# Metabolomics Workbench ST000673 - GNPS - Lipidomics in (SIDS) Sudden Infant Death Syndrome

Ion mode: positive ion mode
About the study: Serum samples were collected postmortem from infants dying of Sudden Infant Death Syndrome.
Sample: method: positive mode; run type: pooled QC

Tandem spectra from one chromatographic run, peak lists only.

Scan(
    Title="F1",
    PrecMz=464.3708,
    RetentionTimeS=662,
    Mz=np.array([464.3708, 74.0979, 447.3432, 88.1123, 102.1292, 171.1363, 429.0848, 429.3538, 377.2319, 280.1211, 447.1233, 423.3199]),
    h=np.array([999, 788, 103, 83, 68, 52, 51, 51, 36, 31, 19, 13])
)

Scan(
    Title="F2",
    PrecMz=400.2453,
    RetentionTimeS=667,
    Mz=np.array([88.1132, 383.2818, 102.1265, 271.1491, 271.1588, 383.2057, 383.3573, 327.2076, 382.3999, 74.0984, 382.3162, 121.0654, 383.2391, 347.3359, 323.1697, 116.1408]),
    h=np.array([999, 93, 46, 43, 39, 29, 26, 24, 22, 20, 17, 14, 13, 13, 12, 12])
)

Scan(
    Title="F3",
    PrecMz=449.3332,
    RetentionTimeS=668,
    Mz=np.array([449.3382, 59.0636, 102.1302, 414.2970, 88.1137, 379.9039, 362.2166, 414.9561, 407.2552, 133.1012, 84.0903, 103.1297]),
    h=np.array([999, 353, 75, 44, 42, 27, 26, 19, 19, 16, 13, 9])
)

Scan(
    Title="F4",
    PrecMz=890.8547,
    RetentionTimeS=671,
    Mz=np.array([890.8506, 591.5696, 593.5839, 617.5833, 589.5561, 873.8268, 603.5327, 575.5032, 645.6204, 619.6030, 605.5472, 577.5187, 561.5260, 565.5498, 647.6307, 547.4750, 563.5405, 369.3480]),
    h=np.array([999, 666, 519, 504, 165, 120, 100, 85, 77, 73, 24, 18, 12, 11, 10, 9, 9, 9])
)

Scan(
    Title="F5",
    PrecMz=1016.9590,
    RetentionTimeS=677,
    Mz=np.array([998.9838, 74.0974, 630.6184, 982.0039, 998.9116, 717.6451, 734.6115, 999.8813, 715.6631, 602.5712, 716.6605, 939.8314, 644.6337, 999.9066, 1000.0405, 999.9276, 100.1126, 649.5183]),
    h=np.array([999, 127, 117, 102, 89, 88, 84, 74, 67, 57, 50, 48, 47, 44, 44, 39, 36, 36])
)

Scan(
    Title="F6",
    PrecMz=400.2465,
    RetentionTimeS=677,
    Mz=np.array([88.1136, 400.2503, 271.1548, 383.2818, 102.1297, 382.4088, 165.0933, 74.0959, 299.1606, 383.3454, 382.3159, 383.2086, 341.1799, 382.3886, 88.0756, 383.3322, 313.2089, 297.2911]),
    h=np.array([999, 429, 102, 101, 37, 37, 34, 24, 22, 21, 19, 17, 17, 17, 16, 14, 14, 11])
)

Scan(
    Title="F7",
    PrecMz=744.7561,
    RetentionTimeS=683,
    Mz=np.array([744.7585, 727.7283, 447.4903, 184.0733, 603.5339, 517.4924, 298.2731, 691.5248, 464.5228, 279.2292, 419.3979, 97.1033, 464.4972, 615.6052, 614.4688, 195.2133, 531.5190, 489.4749]),
    h=np.array([999, 896, 336, 164, 133, 82, 66, 64, 51, 37, 33, 30, 26, 26, 24, 23, 22, 21])
)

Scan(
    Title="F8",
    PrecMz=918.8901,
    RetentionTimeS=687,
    Mz=np.array([645.6125, 621.6152, 619.6002, 647.6315, 575.5015, 901.8547, 673.6469, 617.5854, 603.5303, 577.5162, 369.3517, 589.5560, 900.8740]),
    h=np.array([999, 603, 465, 165, 154, 129, 60, 56, 42, 28, 18, 11, 10])
)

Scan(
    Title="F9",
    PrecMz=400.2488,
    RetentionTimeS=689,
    Mz=np.array([88.1136, 400.2469, 383.2822, 271.1550, 383.2355, 382.4072, 382.3196, 102.1285, 383.3628, 74.0980, 365.1873, 341.1818, 365.3402, 364.3034, 165.0909, 358.1861, 365.3098, 311.2901]),
    h=np.array([999, 546, 86, 73, 52, 51, 42, 29, 23, 20, 17, 16, 15, 15, 15, 14, 13, 12])
)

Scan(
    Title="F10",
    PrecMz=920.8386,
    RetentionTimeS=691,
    Mz=np.array([623.5754, 920.8406, 647.5759, 369.3502, 367.3369, 621.6201, 903.8132, 473.4329, 835.6679, 535.4708, 201.1630, 838.6848, 541.5035]),
    h=np.array([999, 966, 222, 102, 27, 21, 16, 16, 15, 15, 13, 11, 11])
)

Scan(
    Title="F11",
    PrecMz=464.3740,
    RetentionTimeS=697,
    Mz=np.array([464.3733, 74.0983, 88.1128, 447.1204, 447.3481, 431.0845, 343.0201, 429.3740, 447.4940, 102.1282, 446.3730, 429.0854, 447.2919, 171.1379, 149.0254, 341.0257, 381.2288, 377.2314]),
    h=np.array([999, 749, 55, 49, 45, 34, 27, 26, 26, 23, 18, 18, 17, 17, 15, 13, 11, 11])
)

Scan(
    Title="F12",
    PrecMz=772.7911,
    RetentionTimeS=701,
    Mz=np.array([772.7888, 755.7648, 475.5233, 184.0719, 492.5501, 279.2327, 643.6381, 298.2739, 125.1326, 517.5018, 531.5136, 571.6350, 545.5217, 405.3692, 97.1019, 571.6127, 433.4045, 111.1174]),
    h=np.array([999, 605, 321, 100, 49, 42, 41, 29, 25, 24, 21, 20, 19, 19, 18, 18, 18, 18])
)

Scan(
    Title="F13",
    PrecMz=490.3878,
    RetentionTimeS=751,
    Mz=np.array([490.3892, 100.1131, 88.1138, 83.0875, 455.3358, 149.0241, 391.2864, 102.1289, 473.3288, 473.2873, 55.0562, 313.2727, 413.3047, 473.3625, 395.2301, 473.2703, 473.3065, 407.2553]),
    h=np.array([999, 551, 102, 42, 33, 28, 20, 19, 19, 14, 13, 13, 12, 11, 8, 6, 6, 6])
)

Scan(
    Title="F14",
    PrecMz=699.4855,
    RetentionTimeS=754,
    Mz=np.array([699.4926, 601.5154, 579.5343, 429.2368, 447.2464, 120.9661, 253.2516]),
    h=np.array([999, 261, 199, 8, 7, 7, 5])
)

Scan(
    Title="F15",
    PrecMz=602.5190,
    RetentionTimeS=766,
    Mz=np.array([88.1134, 417.2585, 416.2557, 585.4462, 133.0859, 525.2150, 89.0634, 415.2531]),
    h=np.array([999, 149, 93, 61, 50, 31, 28, 19])
)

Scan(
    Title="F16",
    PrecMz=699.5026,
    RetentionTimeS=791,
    Mz=np.array([699.4926, 601.5163, 579.5339]),
    h=np.array([999, 240, 173])
)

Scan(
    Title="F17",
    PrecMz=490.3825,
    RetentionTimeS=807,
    Mz=np.array([490.3881, 100.1130, 88.1138, 391.2816, 83.0868, 455.3418, 473.3275, 473.3881, 473.2926, 149.0233, 102.1299, 473.3520, 473.2659, 395.2326, 55.0558, 87.0455, 455.3199, 407.2295]),
    h=np.array([999, 532, 88, 44, 42, 21, 19, 19, 19, 17, 11, 9, 9, 9, 8, 7, 6, 6])
)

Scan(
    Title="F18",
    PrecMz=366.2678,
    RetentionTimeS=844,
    Mz=np.array([279.0930, 88.1132, 366.2642, 201.0457, 331.2550, 349.2726, 282.1821, 223.1056, 324.1882, 313.2553, 102.1292, 257.2104, 296.9138, 349.1948, 331.9517]),
    h=np.array([999, 733, 268, 97, 74, 62, 36, 32, 19, 14, 13, 11, 11, 11, 11])
)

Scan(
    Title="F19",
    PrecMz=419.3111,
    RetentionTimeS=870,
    Mz=np.array([419.3167, 149.0233, 71.0883, 293.1726, 85.1036, 275.1636, 127.1470, 88.1141, 358.9536, 402.3427, 57.0727, 384.3287, 314.9644, 384.2937, 359.1567, 315.1855, 358.9693, 359.0760]),
    h=np.array([999, 624, 143, 109, 101, 96, 95, 79, 78, 71, 68, 54, 49, 44, 41, 31, 30, 30])
)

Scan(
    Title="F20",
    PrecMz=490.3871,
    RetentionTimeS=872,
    Mz=np.array([490.3892, 100.1132, 88.1141, 473.3569, 473.2986, 391.2852, 83.0879, 430.9002, 149.0213, 213.1128, 413.3110, 455.3380, 55.0577, 102.1289, 455.2520, 430.2412, 389.2335, 473.2041]),
    h=np.array([999, 516, 100, 44, 43, 35, 33, 25, 24, 23, 19, 18, 18, 18, 17, 16, 13, 11])
)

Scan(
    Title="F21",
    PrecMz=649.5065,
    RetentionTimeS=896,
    Mz=np.array([562.4016, 88.1136, 576.4062, 576.4333]),
    h=np.array([999, 150, 11, 11])
)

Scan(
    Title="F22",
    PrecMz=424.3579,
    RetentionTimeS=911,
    Mz=np.array([239.1489, 407.3364, 133.0861, 89.0609, 177.1127, 88.1144, 151.0984, 195.1232, 337.2235, 323.2282, 407.3916, 389.2726, 102.1286, 389.3088, 221.1380, 149.0231, 339.1482, 254.1494]),
    h=np.array([999, 440, 216, 128, 59, 46, 32, 26, 25, 16, 16, 14, 14, 13, 12, 11, 10, 10])
)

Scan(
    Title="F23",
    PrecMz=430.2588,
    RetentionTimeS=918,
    Mz=np.array([430.2555, 88.1131, 102.1286, 384.3323, 413.2999, 165.0907, 413.2743, 395.2905, 344.9839, 311.2949, 413.2459, 413.3406, 372.1722, 100.1103, 115.0787, 166.0887, 89.1140, 329.0089]),
    h=np.array([999, 805, 356, 126, 83, 50, 34, 28, 26, 20, 17, 17, 16, 13, 12, 11, 11, 10])
)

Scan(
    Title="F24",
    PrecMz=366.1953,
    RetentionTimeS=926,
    Mz=np.array([279.0927, 88.1129, 366.1997, 201.0461, 331.2555, 223.1090, 324.1957, 282.1843, 181.0625, 349.2698, 296.9100, 283.2109, 279.1784, 349.2029, 314.9288, 349.3017]),
    h=np.array([999, 591, 331, 107, 44, 27, 27, 20, 15, 14, 13, 12, 12, 11, 10, 10])
)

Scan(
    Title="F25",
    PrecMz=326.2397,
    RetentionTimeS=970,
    Mz=np.array([88.1137, 309.2238, 265.9914, 181.0134, 239.1440, 291.1963, 309.1752, 309.2771, 59.0519, 89.1174, 102.1274, 223.9777, 266.9868, 209.1739, 309.1478, 225.1577, 183.1072, 224.1033]),
    h=np.array([999, 486, 189, 105, 78, 77, 66, 53, 50, 49, 48, 48, 47, 44, 41, 37, 35, 35])
)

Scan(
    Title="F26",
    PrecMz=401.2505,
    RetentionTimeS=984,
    Mz=np.array([88.1131, 401.2554, 89.1164, 383.3313, 341.0947, 365.3178, 59.0630, 384.2842, 269.1071, 271.1536, 314.1813, 102.1303, 159.1143, 314.2056, 384.2213, 384.3407, 383.4039, 384.2030]),
    h=np.array([999, 911, 277, 178, 153, 99, 86, 80, 62, 45, 38, 38, 34, 34, 32, 32, 32, 29])
)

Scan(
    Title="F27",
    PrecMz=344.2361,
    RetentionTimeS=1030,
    Mz=np.array([327.0784, 327.0079, 327.2021, 98.9850, 251.0003, 174.9916, 88.1133, 215.0247, 251.0479, 152.0622, 233.0359, 133.0867, 153.0699, 89.0607, 177.1124, 228.0919, 102.1284, 327.2948]),
    h=np.array([999, 279, 169, 135, 132, 115, 86, 64, 33, 31, 28, 28, 25, 18, 16, 16, 12, 11])
)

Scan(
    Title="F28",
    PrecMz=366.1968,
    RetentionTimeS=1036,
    Mz=np.array([279.0929, 88.1136, 366.1986, 201.0460, 331.2529, 223.1070, 282.1810, 349.2147, 257.2078, 331.9537, 296.9134, 324.1880, 283.1376, 265.1236, 314.9263, 349.2548, 181.0615, 102.1266]),
    h=np.array([999, 606, 311, 102, 43, 33, 32, 26, 18, 17, 15, 15, 14, 12, 11, 10, 10, 10])
)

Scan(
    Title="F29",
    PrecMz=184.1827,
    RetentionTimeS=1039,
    Mz=np.array([184.1807, 101.1081, 82.9992, 84.0820, 124.0242, 143.0543, 101.0090, 59.0638, 101.9506, 165.9682, 142.0999, 125.1070, 142.9765, 124.0755, 142.0858, 88.1132, 100.0540, 127.0881]),
    h=np.array([999, 511, 167, 129, 101, 86, 75, 46, 42, 41, 34, 24, 23, 20, 18, 17, 16, 13])
)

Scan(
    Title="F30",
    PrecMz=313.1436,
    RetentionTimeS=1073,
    Mz=np.array([149.0235, 91.0554, 313.1417, 205.0855, 239.0704, 253.1535, 164.9243, 212.1304, 249.8999, 296.1812, 296.2273, 271.1226, 65.0429, 226.1164, 128.9536, 121.0312, 183.1007, 180.8920]),
    h=np.array([999, 863, 672, 328, 64, 63, 54, 53, 52, 50, 44, 30, 23, 22, 21, 20, 20, 20])
)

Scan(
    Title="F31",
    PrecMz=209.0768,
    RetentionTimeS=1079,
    Mz=np.array([209.0775, 125.0709, 167.1204, 125.0918, 59.0634, 167.1423, 102.1253, 88.1101, 191.1248, 72.0481, 192.0625, 84.0787, 168.0671, 152.0705, 149.9493, 193.1222]),
    h=np.array([999, 221, 191, 99, 66, 62, 49, 42, 37, 34, 33, 22, 21, 20, 20, 11])
)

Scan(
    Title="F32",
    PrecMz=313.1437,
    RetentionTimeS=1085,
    Mz=np.array([149.0231, 91.0557, 313.1423, 205.0869, 239.0711, 170.0771, 254.1011, 195.0983, 296.1267, 65.0422, 170.1199, 296.0903, 296.1486, 187.0369, 121.0307, 253.1699, 296.2117, 285.2073]),
    h=np.array([999, 736, 633, 269, 86, 40, 30, 27, 26, 23, 22, 21, 21, 20, 20, 19, 16, 16])
)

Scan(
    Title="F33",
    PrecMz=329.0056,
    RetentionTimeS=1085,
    Mz=np.array([98.9843, 329.0052, 174.9918, 252.9986, 176.9885, 250.9989, 270.1471, 312.1736, 270.2699, 268.9993, 222.8857, 186.1096, 269.1832, 312.2622, 168.0652, 312.3353, 80.9758, 269.1980]),
    h=np.array([999, 880, 384, 326, 236, 199, 111, 105, 95, 95, 79, 79, 74, 71, 67, 63, 62, 61])
)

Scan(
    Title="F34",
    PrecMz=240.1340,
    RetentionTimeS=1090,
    Mz=np.array([240.1339, 127.0869, 158.0125, 85.0409, 180.9767, 223.1188, 198.0906, 98.9749, 149.0222, 157.9746, 195.1201, 199.0409, 223.1544, 164.0786, 84.0838, 138.9689, 222.1269, 89.0623]),
    h=np.array([999, 508, 262, 218, 195, 136, 116, 105, 100, 78, 75, 67, 65, 64, 60, 55, 52, 52])
)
